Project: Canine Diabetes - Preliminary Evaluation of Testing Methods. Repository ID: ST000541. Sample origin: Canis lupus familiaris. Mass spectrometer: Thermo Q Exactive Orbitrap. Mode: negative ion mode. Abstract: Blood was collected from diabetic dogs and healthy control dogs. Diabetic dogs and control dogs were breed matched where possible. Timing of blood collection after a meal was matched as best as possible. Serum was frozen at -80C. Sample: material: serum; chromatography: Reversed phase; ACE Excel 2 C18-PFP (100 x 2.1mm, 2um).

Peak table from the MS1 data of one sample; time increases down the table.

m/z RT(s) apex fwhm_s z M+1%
146.9385 62 1.7e5 8 - -
317.1099 62 1.2e5 2 - -
126.0196 62 3.2e5 4 1 6
298.9167 62 1.5e5 6 - -
216.9299 63 1.0e5 12 - -
244.9914 63 1.2e5 3 - -
115.0036 63 2.6e5 4 - -
187.1087 63 2.3e5 2 1 11
234.0253 63 8.8e4 4 - -
214.0330 64 7.8e4 3 - -
154.9926 64 7.0e4 2 - -
163.0247 64 6.3e5 3 1 7
152.9959 64 2.2e5 2 - -
293.0810 65 1.8e5 3 1 13
100.9878 65 1.2e5 8 - -
418.9026 65 1.2e5 12 1 10
222.0075 65 1.2e5 4 - -
286.0678 65 8.2e4 2 - -
247.0932 65 2.2e5 2 1 12
89.0097 65 2.1e5 7 - -
149.0454 65 1.2e5 3 - -
225.0437 66 2.6e5 2 1 11
98.9487 66 1.1e5 10 - -
263.0518 66 9.0e4 3 - -
228.0811 66 7.6e4 3 - -
127.0400 66 7.6e4 3 - -
126.9049 66 7.2e4 3 - -
215.0151 66 3.4e5 2 1 8
166.9243 66 9.7e4 12 - -
96.0087 66 7.1e4 6 - -
156.9753 66 6.2e5 20 - -
131.0349 66 5.4e5 3 1 6
262.0015 66 3.1e5 3 1 12
164.9271 66 3.0e5 11 - -
114.0196 66 2.2e5 4 - -
146.9611 66 2.2e5 12 - -
164.9473 66 1.7e5 12 - -
215.0322 66 1.5e5 3 - -
204.9795 66 1.3e5 11 - -
134.8653 66 1.1e5 7 - -
154.9187 66 1.0e5 12 - -
157.0253 66 1.0e5 2 - -
184.0589 66 8.8e4 3 - -
72.9925 66 5.7e5 56 1 2
160.0614 66 3.2e5 3 1 7
148.9545 66 2.5e5 5 - -
242.9432 66 1.3e5 10 - -
97.0039 66 1.2e5 4 - -
170.8708 66 1.1e5 3 - -
132.8678 66 8.7e4 4 - -
210.9720 66 7.9e4 4 - -
251.9730 66 7.8e4 3 - -
208.9169 66 7.8e4 11 - -
131.9985 66 7.7e4 3 - -
349.1195 66 7.3e4 3 - -
100.9878 67 1.3e5 4 - -
132.9950 67 3.4e5 3 - -
420.1927 67 8.2e4 2 - -
168.9811 67 7.0e4 2 - -
218.9457 67 3.6e5 11 1 6
226.9178 67 8.9e4 10 - -
259.9861 67 7.4e4 4 - -
246.0293 67 2.6e5 3 1 9
180.9732 67 2.2e5 10 - -
193.0173 67 1.1e5 2 - -
158.8466 67 9.7e4 5 - -
270.0096 67 9.2e4 4 - -
89.0753 67 7.4e4 1 - -
187.0356 67 1.4e5 2 - -
250.9862 67 9.8e4 1 - -
248.9600 68 1.4e5 2 - -
233.0276 68 1.1e5 2 - -
248.9925 68 7.4e4 2 - -
145.0618 68 3.4e5 3 1 8
187.0224 68 1.9e5 2 - -
152.9784 68 1.2e5 12 - -
226.9783 68 1.1e5 2 - -
314.8969 68 8.4e4 11 - -
176.9934 68 8.1e4 2 - -
103.0035 68 5.1e5 7 - -
163.0611 68 2.0e5 5 - -
231.0120 68 1.2e5 2 - -
240.9275 68 9.0e4 10 - -
215.1034 68 1.0e5 2 - -
172.9405 68 1.8e5 12 - -
202.9413 69 1.6e5 14 - -
84.9902 69 1.5e5 13 - -
130.0509 69 1.2e5 2 - -
262.9354 69 2.7e5 13 - -
322.8975 69 1.4e5 12 - -
111.0198 69 1.2e5 3 - -
178.8839 69 1.1e5 10 - -
198.9363 69 7.5e4 2 - -
203.0671 69 3.0e5 3 1 4
169.0616 70 2.6e5 2 - -
89.0747 70 9.0e4 2 - -
195.8108 70 7.3e4 3 - -
298.9166 70 1.5e5 2 1 15
208.9534 70 8.3e4 2 - -
224.9991 70 1.3e5 2 - -
323.0280 70 1.1e5 3 - -
88.8998 70 9.5e4 2 - -
178.9202 70 8.0e4 3 - -
235.0388 70 4.3e5 2 - -
155.0097 70 3.2e5 3 - -
88.0401 70 1.5e5 2 - -
270.9437 70 1.5e5 6 - -
236.0595 70 1.3e5 2 - -
172.9763 70 7.6e4 1 - -
129.0167 71 5.9e5 6 - -
172.0614 71 1.5e5 1 - -
174.0882 71 1.4e5 1 - -
74.0240 71 1.7e5 2 - -
330.9953 71 1.4e5 3 - -
146.0457 71 1.2e5 4 - -
93.0075 71 1.1e5 24 - -
232.9388 71 3.5e5 5 - -
187.0009 71 2.2e5 5 - -
161.0090 71 1.8e5 4 - -
202.0413 71 4.9e5 5 1 25
115.0399 71 2.4e5 10 - -
147.0297 71 2.0e5 5 - -
98.0244 71 1.6e5 22 - -
269.0877 71 1.3e5 5 - -
202.0047 71 1.1e5 2 - -
251.0772 71 1.1e5 1 - -
218.9820 71 5.2e5 8 - -
177.0038 71 1.1e5 4 - -
232.9748 71 5.0e5 5 - -
202.9776 71 1.3e5 4 - -
103.0146 72 1.6e5 44 - -
278.9807 72 1.5e5 2 - -
313.0039 72 1.3e5 3 - -
150.9626 72 1.0e5 2 - -
262.9718 72 4.7e5 6 - -
148.9798 72 3.0e5 6 - -
269.0252 72 1.9e5 3 - -
231.0312 72 1.2e5 4 - -
228.0486 72 1.3e5 3 - -
150.0122 72 1.2e5 1 - -
375.0218 72 8.8e4 5 - -
188.9489 72 3.3e5 6 - -
306.9979 72 3.0e5 5 - -
100.9876 72 2.1e5 7 - -
158.0457 72 1.7e5 1 - -
172.0613 72 1.8e5 1 - -
350.9515 72 1.6e5 2 - -
307.0344 73 5.4e5 4 - -
178.9938 73 3.0e5 5 - -
159.0295 73 1.4e5 1 - -
203.1036 73 8.2e4 1 - -
125.0011 73 5.3e5 4 - -
193.0349 73 4.0e5 1 - -
221.0120 73 2.8e5 4 - -
243.0601 73 1.8e5 1 - -
163.0248 73 1.5e5 2 - -
158.0149 73 1.3e5 5 - -
231.9669 73 9.2e4 3 - -
303.1302 73 9.1e4 1 - -
323.0073 73 7.0e4 4 - -
221.0775 73 5.8e5 1 - -
88.0402 73 5.8e5 2 - -
203.0140 73 4.4e5 5 - -
115.0035 73 2.5e5 3 - -
144.0300 73 2.4e5 4 - -
105.0189 73 2.3e5 4 - -
245.0273 73 2.0e5 2 - -
220.9756 73 1.8e5 5 - -
84.0086 73 1.5e5 13 - -
188.0200 73 1.3e5 1 - -
167.0225 73 7.0e4 1 - -
244.9910 73 5.7e5 4 - -
278.1241 73 5.5e5 1 - -
208.9735 73 5.5e5 6 - -
128.0353 73 3.3e5 2 - -
115.0206 73 2.9e5 4 - -
119.0349 73 2.5e5 2 - -
126.9979 73 2.0e5 4 - -
163.0611 73 1.9e5 1 - -
268.9776 73 1.4e5 2 - -
111.0085 73 2.1e5 2 - -
188.0927 73 1.9e5 1 - -
307.0783 73 1.9e5 1 - -
114.0194 73 1.9e5 2 - -
368.1198 73 1.3e5 1 - -
154.9980 73 1.1e5 1 - -
188.0554 73 1.1e5 1 - -
208.9828 73 9.7e4 6 - -
306.9615 74 1.9e5 6 - -
210.0881 74 1.4e5 1 - -
92.0066 74 2.4e5 17 - -
143.0349 74 9.8e4 1 - -
284.9864 74 8.3e4 1 - -
203.0425 74 8.0e4 1 - -
192.0335 74 3.1e5 2 - -
145.0141 74 4.1e5 4 - -
113.9889 74 1.4e5 4 - -
324.0931 74 1.2e5 2 - -
225.0615 74 8.5e4 15 - -
99.0084 74 7.6e4 29 - -
